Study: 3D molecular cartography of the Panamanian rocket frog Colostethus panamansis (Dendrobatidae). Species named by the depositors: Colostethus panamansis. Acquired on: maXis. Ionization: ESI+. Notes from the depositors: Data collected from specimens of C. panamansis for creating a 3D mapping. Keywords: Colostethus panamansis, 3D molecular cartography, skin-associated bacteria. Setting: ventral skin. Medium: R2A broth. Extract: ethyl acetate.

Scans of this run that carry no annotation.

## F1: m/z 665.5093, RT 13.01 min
663.613:162 663.440:951 607.393:187 606.437:154 605.441:416 603.418:167 545.427:197 545.368:173 482.384:235 447.284:188 365.133:150 337.107:180 309.277:494 293.191:162 291.213:371 233.174:917 191.112:176 175.134:814 142.090:186 135.080:182 117.090:999 115.074:197

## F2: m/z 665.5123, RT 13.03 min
663.449:999 663.338:206 662.426:217 607.432:160 605.430:354 485.378:235 447.292:217 445.267:197 407.293:193 353.152:159 349.257:141 313.192:173 309.274:213 292.226:164 291.219:346 233.174:658 186.122:289 175.129:895 166.118:149 157.116:268 117.087:921 108.084:146

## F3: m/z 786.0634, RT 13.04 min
786.053:999 784.119:70 783.576:215 783.487:50 783.086:50 487.324:65 469.409:66 429.284:67 387.267:75 371.240:73 369.259:50 347.279:65 309.273:90 272.198:97 243.175:59 233.172:87 231.196:217 214.153:116 185.134:110 173.153:412 121.101:50 115.111:136

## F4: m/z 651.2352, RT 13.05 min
649.438:115 649.348:23 648.446:21 339.111:21 338.109:203 337.106:999

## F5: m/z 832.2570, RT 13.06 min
830.560:78 503.107:107 429.086:155 418.996:122 417.037:114 416.045:87 415.041:138 359.025:238 357.071:131 356.072:274 355.071:999 341.015:100 300.065:156 299.063:535 285.011:86 281.052:110 241.091:87 240.095:165 239.097:519 225.042:149 221.082:153 167.057:244

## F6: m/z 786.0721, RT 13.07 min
784.566:186 783.585:215 783.511:115 783.064:136 601.424:126 487.327:165 469.402:172 429.280:127 369.271:171 313.194:121 307.243:150 289.236:139 233.175:160 232.195:131 231.195:541 214.155:220 185.132:232 177.114:121 174.159:181 173.153:999 124.086:125 115.113:522

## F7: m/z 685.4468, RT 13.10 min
683.539:402 683.478:476 665.458:246 631.414:256 628.446:247 615.431:302 609.400:324 552.337:337 516.333:266 497.270:440 441.219:221 365.131:239 364.202:276 339.286:583 337.115:378 309.161:269 308.150:999 299.059:270 290.139:307 244.133:291 205.122:219 177.116:350

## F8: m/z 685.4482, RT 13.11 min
683.508:303 683.430:486 682.481:266 682.411:186 665.465:257 628.457:221 609.388:332 608.389:413 553.332:503 552.327:195 497.263:228 496.267:298 440.199:217 432.413:211 365.137:229 339.298:236 309.147:277 308.150:999 306.126:193 290.136:277 133.086:452 109.103:321

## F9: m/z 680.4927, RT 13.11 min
677.492:34 677.412:46 664.457:250 663.453:457 609.397:109 608.392:246 607.394:794 553.338:72 552.334:297 551.328:899 497.273:74 496.268:281 495.265:776 440.209:67 439.200:208 366.139:248 365.135:999 364.208:35 338.109:92 337.103:627 308.149:84 249.105:36

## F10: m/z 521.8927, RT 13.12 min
520.363:379 519.367:712 519.325:286 519.255:178 487.300:173 459.370:210 430.298:240 389.250:294 371.244:207 369.261:379 317.203:178 291.214:194 289.096:173 268.259:170 249.207:203 239.096:197 231.194:237 174.159:310 173.154:999 149.054:224 124.121:174 115.112:618

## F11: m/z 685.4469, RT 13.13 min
683.545:369 683.444:314 683.416:320 665.461:387 631.410:242 629.421:251 610.400:361 609.394:369 554.329:440 553.331:562 552.329:897 497.266:536 496.263:999 493.395:251 431.415:242 340.296:247 339.291:321 309.160:237 308.151:459 262.137:270 225.042:276 147.114:231

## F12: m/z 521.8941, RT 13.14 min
520.365:183 520.313:151 519.365:885 463.356:132 445.319:161 430.304:135 429.284:351 388.281:142 387.277:271 371.250:203 314.203:148 311.236:143 291.222:207 233.175:240 231.197:150 225.109:190 195.105:135 175.130:271 173.152:999 124.084:136 117.092:411 115.112:469

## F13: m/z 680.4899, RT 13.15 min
678.396:30 677.442:42 665.448:44 664.457:177 663.454:392 609.404:64 608.393:290 607.389:755 553.343:43 552.333:377 551.328:948 551.267:28 496.269:315 495.265:999 440.206:72 439.199:176 383.140:32 366.138:125 365.136:430 339.112:40 338.103:62 337.103:185

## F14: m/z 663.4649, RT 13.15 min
661.483:271 661.383:43 660.461:71 609.397:58 608.396:90 607.393:399 605.431:61 553.331:61 552.329:232 551.329:655 546.415:38 497.276:82 496.271:328 495.266:999 468.381:37 467.374:41 440.219:37 439.204:351 383.147:45 337.109:113 313.281:41 111.123:40

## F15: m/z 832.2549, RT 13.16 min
503.107:82 430.086:64 429.092:115 418.989:64 415.036:216 373.078:104 360.029:69 359.028:236 357.069:169 356.069:317 355.070:999 301.058:92 300.060:171 299.061:577 285.009:166 281.051:118 240.095:108 239.095:530 225.043:252 221.084:85 167.055:220 149.044:74

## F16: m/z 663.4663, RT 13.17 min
661.484:999 608.395:135 607.390:244 601.418:24 553.328:35 552.336:199 551.326:443 545.411:31 518.385:22 505.334:28 497.278:23 496.272:222 495.266:739 441.197:20 440.207:71 439.201:278 383.143:91 365.137:34 313.272:39 233.185:20 205.194:27

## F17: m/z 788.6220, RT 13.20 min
786.546:60 786.056:59 785.554:74 773.590:82 772.586:204 771.586:410 731.526:117 547.336:81 357.336:169 353.216:93 313.311:298 283.174:60 269.284:109 265.164:125 239.148:72 225.257:202 221.140:267 177.112:764 134.089:66 133.086:999 131.070:89 117.092:125

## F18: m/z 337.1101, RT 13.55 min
337.107:999 335.335:149 303.145:53 294.182:113 293.193:194 291.202:113 282.153:87 279.115:50 277.104:80 238.184:58 236.099:58 213.160:64 208.178:61 180.110:67

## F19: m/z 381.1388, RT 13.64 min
342.103:290 336.227:999 322.244:278 295.160:290 293.174:290 291.173:752 264.142:306 259.092:283 246.184:310 236.185:386 236.135:298 222.155:605 215.134:298 207.111:334 206.117:752 193.082:342 168.132:354 166.083:290 157.085:362 149.067:390 118.037:386 100.077:410

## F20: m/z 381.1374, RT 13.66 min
381.132:999 379.218:31 343.227:23 338.207:25 337.246:36 336.227:34 336.191:29 325.219:23 323.141:31 304.205:28 291.176:28 247.151:24 234.113:113 225.162:22 221.121:24 191.189:28 180.105:24 165.054:25 149.056:32 126.091:27 124.079:35 122.108:26

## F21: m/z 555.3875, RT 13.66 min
553.381:245 553.277:153 485.341:156 481.262:151 471.307:144 457.312:185 437.228:189 421.242:203 377.218:487 333.187:498 309.184:178 289.161:297 283.178:230 221.138:494 210.116:315 199.100:152 188.101:447 177.112:981 166.087:488 133.086:999 124.083:158 102.068:373

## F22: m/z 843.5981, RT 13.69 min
843.595:332 421.240:89 397.245:93 353.213:89 313.310:226 311.294:363 283.173:154 269.284:91 254.140:132 232.129:163 222.143:89 221.138:421 210.114:138 199.125:86 188.103:241 178.113:145 177.112:776 175.094:106 166.090:341 144.076:248 133.086:999 117.091:150

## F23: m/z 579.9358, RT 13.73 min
577.397:114 577.337:76 559.379:70 503.358:105 487.321:98 485.343:71 427.303:103 371.245:107 311.218:110 291.215:91 251.182:114 233.176:280 231.192:321 177.110:337 175.133:231 174.156:129 173.154:999 146.092:102 133.086:196 117.091:328 116.115:78 115.112:316

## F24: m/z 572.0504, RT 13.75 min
570.442:175 569.881:173 569.445:151 569.382:269 569.312:393 551.300:160 525.290:192 421.244:155 419.225:212 377.215:371 375.198:186 333.186:199 318.174:168 317.171:999 283.174:223 232.132:147 221.141:216 210.114:351 188.102:298 177.111:725 133.085:577 124.084:148

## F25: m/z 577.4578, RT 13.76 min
575.422:163 574.414:77 574.029:82 463.363:79 429.282:109 371.240:176 369.256:105 347.281:102 318.174:138 317.172:128 313.195:95 291.215:152 289.238:171 233.174:417 231.193:429 188.102:94 175.134:242 174.155:263 173.153:999 133.084:113 117.090:317 115.111:326

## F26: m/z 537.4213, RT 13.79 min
537.414:999 535.399:18 477.354:8 474.364:8 425.247:8 399.250:8 370.345:8 337.111:16 299.064:8 283.280:10 279.155:8 273.168:9 256.154:11 255.158:141 251.125:8 220.216:9 209.071:9 199.070:9 159.116:8 155.073:11 134.061:9 120.104:8

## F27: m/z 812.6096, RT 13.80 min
810.546:98 782.993:85 737.493:82 503.353:101 429.286:86 347.284:121 291.211:137 289.236:136 243.177:96 233.174:268 232.198:113 231.194:481 214.157:141 185.135:335 177.113:107 175.132:195 174.160:130 173.155:999 133.086:80 117.090:96 116.113:130 115.113:587

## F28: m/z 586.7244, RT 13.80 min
584.410:222 583.911:761 583.409:999 583.273:152 582.902:184 582.397:185 569.316:125 551.301:116 499.354:93 421.235:284 377.217:227 375.196:96 333.198:146 331.179:111 311.301:102 283.179:111 232.132:115 177.115:413 166.090:191 144.071:96 133.087:481 124.078:131

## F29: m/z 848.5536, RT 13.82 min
846.559:496 846.057:534 845.587:202 845.536:136 792.598:156 455.334:131 377.213:388 371.104:402 359.026:189 355.069:437 337.107:117 289.161:127 254.144:204 221.141:162 210.116:224 188.104:144 177.111:400 175.097:169 166.090:392 144.076:391 133.087:999 111.117:120

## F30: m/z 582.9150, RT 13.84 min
582.907:999 581.385:19 544.388:20 445.309:18 419.229:23 415.243:17 377.217:18 371.255:26 369.263:20 333.191:26 311.222:23 231.198:21 221.138:33 177.116:64 174.162:21 173.154:112 166.089:28 144.079:38 133.083:36 117.092:26 115.111:35
